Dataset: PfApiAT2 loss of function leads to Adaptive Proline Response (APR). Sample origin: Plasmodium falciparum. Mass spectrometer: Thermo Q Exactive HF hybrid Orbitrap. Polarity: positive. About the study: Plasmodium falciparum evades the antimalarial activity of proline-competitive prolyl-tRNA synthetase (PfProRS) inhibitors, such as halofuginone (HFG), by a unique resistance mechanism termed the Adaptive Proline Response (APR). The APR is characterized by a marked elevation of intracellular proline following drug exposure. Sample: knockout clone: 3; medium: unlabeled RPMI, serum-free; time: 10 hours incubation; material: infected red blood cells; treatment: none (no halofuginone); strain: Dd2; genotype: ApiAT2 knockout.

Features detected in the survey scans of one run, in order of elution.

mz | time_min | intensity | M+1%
303.308 | 5.89 | 5.6e5 | -
108.081 | 5.90 | 7.6e5 | -
103.956 | 5.90 | 6.5e5 | -
608.392 | 5.90 | 6.2e5 | -
353.935 | 5.90 | 4.0e5 | -
123.964 | 5.90 | 3.7e5 | -
402.393 | 5.90 | 1.3e6 | 26
121.966 | 5.90 | 8.1e5 | -
105.954 | 5.90 | 3.9e5 | -
393.209 | 5.91 | 3.1e5 | -
187.218 | 5.92 | 1.0e6 | 14
402.357 | 5.92 | 5.4e5 | -
86.096 | 5.92 | 4.8e5 | -
407.412 | 5.92 | 2.2e6 | 24
216.096 | 5.92 | 2.8e5 | -
160.022 | 5.93 | 3.3e5 | -
435.443 | 5.93 | 2.7e5 | -
579.425 | 5.94 | 3.3e5 | 63
368.351 | 5.94 | 2.9e5 | -
621.415 | 5.94 | 5.3e5 | 29
216.259 | 5.95 | 4.9e5 | -
124.087 | 5.96 | 2.5e6 | -
558.318 | 5.96 | 4.7e5 | 27
186.214 | 5.97 | 1.7e6 | -
374.362 | 5.97 | 3.2e5 | -
217.154 | 5.97 | 5.8e5 | -
186.230 | 5.98 | 1.1e6 | -
118.065 | 5.98 | 8.8e5 | -
130.154 | 5.98 | 3.9e5 | -
186.512 | 5.98 | 3.4e5 | -
186.236 | 5.98 | 2.9e5 | -
615.454 | 5.99 | 6.0e5 | 67
746.568 | 5.99 | 4.9e5 | 55
367.237 | 5.99 | 3.5e5 | -
185.934 | 5.99 | 3.1e5 | -
112.051 | 6.00 | 1.7e6 | -
244.092 | 6.00 | 9.6e5 | -
266.074 | 6.00 | 9.1e5 | 12
274.273 | 6.00 | 6.2e5 | 24
200.201 | 6.00 | 5.5e5 | -
338.341 | 6.00 | 3.8e5 | -
256.299 | 6.00 | 1.5e6 | 14
186.214 | 6.00 | 1.3e6 | -
530.287 | 6.00 | 1.1e6 | 32
303.140 | 6.00 | 7.0e5 | -
214.079 | 6.00 | 3.5e5 | -
616.456 | 6.00 | 2.8e5 | -
124.087 | 6.02 | 2.5e6 | -
298.310 | 6.02 | 8.6e5 | -
182.190 | 6.02 | 4.3e5 | -
231.143 | 6.02 | 2.8e5 | -
163.133 | 6.02 | 1.6e6 | -
130.154 | 6.02 | 9.2e5 | -
509.290 | 6.04 | 2.8e5 | 26
230.140 | 6.04 | 1.8e6 | -
295.287 | 6.04 | 3.6e5 | -
244.103 | 6.04 | 3.5e5 | -
218.211 | 6.05 | 3.8e5 | -
353.221 | 6.05 | 3.6e5 | -
601.438 | 6.05 | 3.4e5 | -
565.353 | 6.05 | 2.9e5 | 34
104.107 | 6.06 | 2.6e5 | -
157.170 | 6.07 | 2.9e5 | -
245.185 | 6.08 | 6.0e5 | -
187.219 | 6.08 | 4.9e5 | -
203.139 | 6.09 | 8.9e5 | 12
214.079 | 6.09 | 3.7e5 | -
146.980 | 6.09 | 2.5e6 | -
455.188 | 6.09 | 3.5e5 | -
102.128 | 6.10 | 9.0e5 | -
101.071 | 6.10 | 7.8e5 | -
230.275 | 6.10 | 6.9e5 | -
130.155 | 6.10 | 5.4e5 | -
637.467 | 6.11 | 5.0e5 | -
112.051 | 6.11 | 2.5e6 | -
287.146 | 6.12 | 1.7e6 | 11
250.079 | 6.12 | 6.7e5 | 13
228.098 | 6.12 | 5.3e5 | -
637.969 | 6.13 | 4.1e5 | 53
412.984 | 6.13 | 3.6e5 | -
123.964 | 6.13 | 5.9e5 | -
187.218 | 6.13 | 3.3e5 | -
112.051 | 6.13 | 1.8e6 | 6
103.956 | 6.13 | 9.8e5 | -
102.128 | 6.13 | 9.3e5 | -
250.180 | 6.13 | 2.6e5 | -
235.913 | 6.14 | 2.9e5 | -
130.155 | 6.14 | 2.6e5 | -
121.966 | 6.14 | 1.1e6 | -
353.935 | 6.14 | 5.3e5 | -
105.954 | 6.14 | 4.3e5 | -
233.914 | 6.14 | 3.8e5 | -
187.144 | 6.14 | 3.6e5 | -
182.985 | 6.15 | 9.3e5 | -
355.933 | 6.15 | 2.6e5 | -
141.958 | 6.17 | 7.9e5 | -
300.325 | 6.17 | 3.8e5 | -
432.280 | 6.18 | 7.3e5 | 22
126.022 | 6.18 | 3.9e5 | -
107.070 | 6.18 | 3.4e5 | -
623.451 | 6.18 | 2.8e5 | 33
147.076 | 6.20 | 1.7e6 | 5
338.341 | 6.20 | 1.2e6 | -
228.195 | 6.20 | 4.3e5 | -
187.218 | 6.20 | 4.0e5 | -
651.144 | 6.20 | 3.2e5 | -
530.324 | 6.20 | 4.2e5 | 38
466.329 | 6.21 | 3.3e5 | 23
101.071 | 6.22 | 8.5e5 | -
147.076 | 6.22 | 1.1e6 | -
159.030 | 6.23 | 4.5e5 | -
659.480 | 6.23 | 3.9e5 | 86
528.308 | 6.24 | 2.7e5 | 31
147.076 | 6.24 | 1.2e6 | -
214.079 | 6.25 | 3.5e5 | -
502.292 | 6.25 | 1.2e6 | 26
186.214 | 6.25 | 8.8e5 | -
282.206 | 6.25 | 3.2e5 | 22
341.352 | 6.26 | 2.9e5 | 28
272.258 | 6.26 | 2.9e5 | -
83.060 | 6.28 | 1.3e6 | -
480.308 | 6.28 | 3.8e5 | 26
102.128 | 6.29 | 1.4e6 | -
104.107 | 6.30 | 4.2e5 | -
140.143 | 6.30 | 3.8e5 | -
102.128 | 6.31 | 1.7e6 | -
163.133 | 6.31 | 1.6e6 | -
83.060 | 6.31 | 1.5e6 | -
101.071 | 6.31 | 1.0e6 | -
482.324 | 6.33 | 7.6e5 | 29
144.138 | 6.33 | 3.4e5 | -
101.071 | 6.33 | 9.2e5 | -
186.214 | 6.33 | 6.2e5 | -
102.128 | 6.34 | 1.6e6 | -
83.060 | 6.34 | 1.5e6 | -
118.065 | 6.34 | 8.6e5 | -
146.154 | 6.34 | 8.3e5 | -
186.213 | 6.34 | 6.9e5 | -
187.218 | 6.34 | 3.3e5 | -
159.969 | 6.34 | 3.1e5 | -
108.081 | 6.34 | 9.9e5 | -
242.074 | 6.35 | 5.3e5 | -
681.493 | 6.35 | 3.9e5 | 73
247.166 | 6.35 | 3.2e5 | -
256.090 | 6.36 | 2.2e6 | 13
165.113 | 6.36 | 1.2e6 | -
102.128 | 6.36 | 1.7e6 | -
230.247 | 6.36 | 3.5e5 | -
524.298 | 6.37 | 2.7e5 | -
252.195 | 6.37 | 8.3e5 | 15
187.218 | 6.37 | 3.1e5 | -
83.060 | 6.38 | 1.6e6 | -
146.980 | 6.38 | 9.8e5 | -
144.982 | 6.40 | 1.8e6 | -
102.055 | 6.40 | 3.1e5 | -
454.292 | 6.40 | 8.8e5 | 27
282.206 | 6.41 | 3.1e5 | 20
101.071 | 6.41 | 1.2e6 | -
147.076 | 6.42 | 4.4e5 | -
476.306 | 6.43 | 5.5e5 | -
214.100 | 6.43 | 3.3e5 | -
183.024 | 6.44 | 5.6e5 | -
187.218 | 6.44 | 2.8e5 | -
181.025 | 6.45 | 1.3e6 | -
146.980 | 6.45 | 7.7e5 | -
186.213 | 6.45 | 6.5e5 | -
214.080 | 6.45 | 3.6e5 | -
385.378 | 6.46 | 7.5e5 | 24
147.076 | 6.46 | 4.6e5 | -
146.154 | 6.46 | 7.7e5 | -
285.289 | 6.47 | 4.3e5 | -
102.128 | 6.47 | 1.9e6 | -
101.071 | 6.47 | 1.8e6 | -
158.154 | 6.47 | 3.8e5 | -
242.247 | 6.47 | 2.9e5 | -
147.076 | 6.48 | 4.6e5 | -
83.060 | 6.49 | 1.5e6 | -
170.081 | 6.49 | 6.5e5 | -
146.165 | 6.49 | 5.9e5 | -
101.071 | 6.49 | 2.1e6 | 6
171.149 | 6.49 | 7.9e5 | -
125.107 | 6.49 | 6.0e5 | -
156.138 | 6.49 | 5.6e5 | 13
118.086 | 6.50 | 3.5e5 | -
118.065 | 6.50 | 7.9e5 | -
407.412 | 6.50 | 2.6e5 | -
163.133 | 6.51 | 1.5e6 | -
116.107 | 6.51 | 3.0e5 | -
87.055 | 6.51 | 3.0e5 | -
369.084 | 6.51 | 5.4e5 | -
186.214 | 6.52 | 5.4e5 | -
186.215 | 6.52 | 5.3e5 | -
187.219 | 6.52 | 2.6e5 | -
100.112 | 6.53 | 4.6e5 | -
104.107 | 6.53 | 4.6e5 | -
108.081 | 6.54 | 7.2e5 | -
147.076 | 6.54 | 1.1e6 | -
118.065 | 6.54 | 8.0e5 | -
92.731 | 6.54 | 4.9e5 | -
214.079 | 6.54 | 3.5e5 | -
